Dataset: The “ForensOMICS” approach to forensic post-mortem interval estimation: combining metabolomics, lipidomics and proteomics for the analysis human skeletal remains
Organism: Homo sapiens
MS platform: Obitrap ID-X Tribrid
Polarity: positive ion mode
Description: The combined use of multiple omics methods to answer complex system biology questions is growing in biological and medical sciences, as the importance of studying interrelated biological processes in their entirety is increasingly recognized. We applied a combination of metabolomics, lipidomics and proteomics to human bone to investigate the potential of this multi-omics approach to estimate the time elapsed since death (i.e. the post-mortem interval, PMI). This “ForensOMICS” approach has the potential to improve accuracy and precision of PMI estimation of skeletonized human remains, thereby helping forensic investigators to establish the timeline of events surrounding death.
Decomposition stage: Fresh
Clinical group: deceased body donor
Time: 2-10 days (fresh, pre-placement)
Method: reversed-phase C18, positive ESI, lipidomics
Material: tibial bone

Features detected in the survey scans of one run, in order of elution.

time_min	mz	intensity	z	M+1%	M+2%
4.75	671.4877	3.9e5	-	-	-
4.76	648.5941	1.4e6	1	49	14
4.76	617.4763	8.0e5	1	38	-
4.76	719.5712	7.5e5	1	54	17
4.76	741.5536	6.1e5	1	50	-
4.76	827.6651	4.6e5	-	-	-
4.76	474.4320	2.9e5	1	46	-
4.77	445.3692	4.7e5	1	26	-
4.77	406.3695	3.5e5	-	-	-
4.79	707.4933	3.9e5	-	-	-
4.79	545.3676	2.8e5	-	-	-
4.80	443.3363	1.0e6	-	-	-
4.80	575.4106	7.6e5	1	59	16
4.80	399.3098	7.2e5	-	-	-
4.80	653.4767	6.1e5	1	37	-
4.80	733.5568	6.0e5	1	49	-
4.80	849.6459	5.3e5	1	48	-
4.80	947.7325	4.3e5	-	-	-
4.80	629.4731	4.2e5	-	-	-
4.80	501.3410	3.7e5	1	42	-
4.80	457.3154	3.2e5	-	-	-
4.80	646.5785	3.1e5	1	51	-
4.80	420.4066	2.9e5	-	-	-
4.81	429.3202	6.7e5	-	-	-
4.81	425.3633	5.8e5	1	24	-
4.81	717.5561	3.5e5	-	-	-
4.81	455.3149	3.2e5	-	-	-
4.83	605.4251	2.9e5	1	42	-
4.83	550.4633	1.5e6	1	45	8
4.83	531.3882	8.6e5	-	-	-
4.83	473.3465	6.3e5	1	26	-
4.83	619.4406	5.6e5	-	-	-
4.83	517.3726	5.0e5	-	-	-
4.83	650.5370	5.0e5	-	-	-
4.83	561.3986	3.9e5	-	-	-
4.83	444.3383	3.1e5	-	-	-
4.83	447.3848	2.8e5	-	-	-
4.86	663.4650	4.5e5	-	-	-
4.88	678.5682	1.3e6	1	49	9
4.88	463.3800	5.9e5	-	-	-
4.88	694.5632	2.9e5	1	66	-
4.94	700.5570	2.8e5	1	49	-
5.00	717.5566	3.1e5	1	46	-
5.09	510.4378	9.1e5	1	29	-
5.09	703.5416	8.2e5	-	-	-
5.09	822.0734	7.1e5	1	25	-
5.09	548.7294	6.7e5	-	-	-
5.09	879.6130	6.6e5	1	46	-
5.09	554.4639	6.2e5	-	-	-
5.09	553.7261	5.5e5	-	-	-
5.09	820.6004	5.3e5	-	-	-
5.09	878.6424	4.9e5	-	-	-
5.09	673.4959	4.9e5	-	-	-
5.09	598.4904	4.5e5	1	29	-
5.09	676.5523	4.2e5	1	48	-
5.09	1052.7680	4.2e5	-	-	-
5.09	536.4897	3.9e5	1	29	-
5.09	1096.7948	3.8e5	-	-	-
5.09	541.4514	3.7e5	-	-	-
5.09	668.9851	3.4e5	-	-	-
5.09	524.4535	3.3e5	-	-	-
5.09	627.4379	3.2e5	-	-	-
5.09	524.7101	3.1e5	-	-	-
5.09	673.5305	2.9e5	-	-	-
5.09	447.3848	2.9e5	-	-	-
5.09	629.5044	2.8e5	-	-	-
5.21	878.2830	4.6e5	1	78	70
5.22	850.2522	5.9e5	-	-	-
5.24	851.2528	7.6e5	1	77	29
5.27	697.5271	4.8e5	1	42	-
5.28	554.4640	5.2e5	-	-	-
5.28	540.4281	3.0e5	1	39	44
5.29	670.2434	2.8e5	1	69	50
5.36	670.5626	5.1e5	1	26	-
5.36	686.5426	3.0e5	-	-	-
5.40	964.7159	6.3e5	-	-	-
5.40	1168.8517	5.9e5	-	-	-
5.40	723.5430	5.4e5	1	47	-
5.40	865.5972	4.6e5	2	106	-
5.44	673.4993	5.7e5	1	49	-
5.45	740.5032	2.9e5	1	46	-
5.46	696.5790	9.8e5	1	45	18
5.46	668.5477	5.9e5	1	50	-
5.46	880.6166	4.4e5	-	-	-
5.46	524.3763	4.3e5	-	-	-
5.52	915.7429	6.0e5	1	50	22
5.53	469.3662	1.3e6	1	30	-
5.53	879.6134	6.1e5	-	-	-
5.53	901.6270	5.6e5	-	-	-
5.53	654.5682	5.1e5	-	-	-
5.53	568.7364	3.7e5	-	-	-
5.53	945.6533	3.3e5	-	-	-
5.53	598.4905	3.2e5	-	-	-
5.54	558.4184	3.9e5	-	-	-
5.54	598.0875	3.7e5	-	-	-
5.54	414.4323	3.1e5	-	-	-
5.55	504.4428	4.4e5	-	-	-
5.57	453.3356	7.2e5	1	33	-
5.57	651.7918	3.7e5	-	-	-
5.57	492.4068	2.7e5	-	-	-
5.61	680.5839	1.8e6	1	56	-
5.61	617.5154	8.3e5	1	37	-
5.61	657.5077	6.3e5	-	-	-
5.62	597.7527	4.5e5	-	-	-
5.63	652.5526	5.9e5	1	44	-
5.63	713.0112	2.9e5	-	-	-
5.64	447.3848	4.4e5	1	31	-
5.64	519.3783	4.4e5	-	-	-
5.64	382.3697	3.7e5	-	-	-
5.64	626.2167	3.3e5	1	53	-
5.67	612.7626	3.3e5	-	-	-
5.69	677.5605	1.4e6	-	-	-
5.69	1083.7923	7.9e5	1	57	26
5.69	604.4983	7.5e5	1	36	-
5.69	619.5095	6.1e5	1	39	-
5.69	1106.8670	6.0e5	1	71	39
5.69	575.4466	5.2e5	-	-	-
5.69	924.1412	4.5e5	-	-	-
5.69	1037.7770	4.0e5	-	-	-
5.69	534.4102	3.8e5	-	-	-
5.69	589.4623	3.6e5	-	-	-
5.69	1061.8099	3.4e5	1	97	-
5.70	569.3648	3.9e5	1	42	-
5.73	510.0346	2.8e5	-	-	-
5.75	408.3852	1.2e6	1	25	-
5.75	592.4622	3.1e5	-	-	-
5.76	678.5668	1.5e6	1	34	-
5.76	598.4902	3.5e5	-	-	-
5.76	633.5102	3.2e5	1	35	-
5.82	593.0894	3.7e5	-	-	-
5.85	711.5425	4.2e5	1	48	-
5.85	514.4479	2.8e5	-	-	-
5.86	721.5860	3.0e5	-	-	-
5.89	491.8773	3.4e5	-	-	-
5.90	579.9293	1.2e6	-	-	-
5.90	701.5606	1.0e6	1	33	-
5.90	563.0697	9.8e5	-	-	-
5.90	637.1161	3.7e5	-	-	-
5.90	690.9978	3.6e5	-	-	-
5.90	582.4738	3.5e5	-	-	-
5.90	735.0244	2.8e5	-	-	-
5.99	557.4143	1.8e6	-	-	-
5.99	756.0341	1.7e6	-	-	-
5.99	422.3856	1.5e6	1	27	-
5.99	378.3594	1.4e6	1	24	-
5.99	799.5586	1.3e6	2	93	-
5.99	540.4482	1.3e6	-	-	-
5.99	594.4465	1.2e6	-	-	-
5.99	510.4377	1.2e6	1	32	-
5.99	880.1146	1.2e6	2	55	-
5.99	624.4570	1.0e6	-	-	-
5.99	712.5098	1.0e6	-	-	-
5.99	628.5006	9.3e5	-	-	-
5.99	822.0730	9.2e5	-	-	-
5.99	1168.8515	9.0e5	-	-	-
5.99	715.5764	8.9e5	1	26	-
5.99	843.5847	8.4e5	-	-	-
5.99	548.7291	8.3e5	-	-	-
5.99	727.0268	7.8e5	-	-	-
5.99	364.3433	6.9e5	-	-	-
5.99	534.0537	6.6e5	-	-	-
5.99	949.7241	6.6e5	-	-	-
5.99	704.5826	6.5e5	1	32	29
5.99	683.0005	6.3e5	-	-	-
5.99	554.4639	6.2e5	1	49	-
5.99	793.0663	5.9e5	-	-	-
5.99	436.3647	5.8e5	1	20	-
5.99	602.4439	5.7e5	-	-	-
5.99	760.5423	5.5e5	-	-	-
5.99	633.5099	5.3e5	1	33	-
5.99	629.4703	5.1e5	-	-	-
5.99	497.4258	5.1e5	-	-	-
5.99	464.3749	5.0e5	-	-	-
5.99	598.4534	4.8e5	-	-	-
5.99	466.3753	4.8e5	1	24	-
5.99	865.5973	4.7e5	-	-	-
5.99	655.4921	4.4e5	1	64	-
5.99	703.5765	4.0e5	-	-	-
5.99	700.5579	3.9e5	-	-	-
5.99	902.6294	3.8e5	-	-	-
5.99	887.6106	3.8e5	2	83	-
5.99	524.4172	3.8e5	-	-	-
5.99	409.3731	3.8e5	-	-	-
5.99	422.3495	3.7e5	-	-	-
5.99	467.4150	3.6e5	-	-	-
5.99	946.1539	3.6e5	-	-	-
5.99	392.3751	3.6e5	-	-	-
5.99	833.6402	3.3e5	-	-	-
5.99	572.4646	3.3e5	-	-	-
5.99	924.6427	3.2e5	-	-	-
5.99	665.7982	3.1e5	-	-	-
5.99	967.6664	3.1e5	-	-	-
5.99	837.0916	3.0e5	-	-	-
5.99	674.0000	2.9e5	-	-	-
5.99	642.4801	2.9e5	-	-	-
5.99	1082.8065	2.7e5	-	-	-
6.04	682.5990	5.3e5	1	47	-
6.04	924.1420	4.6e5	-	-	-
6.04	607.7651	3.6e5	-	-	-
6.05	646.9716	3.5e5	-	-	-
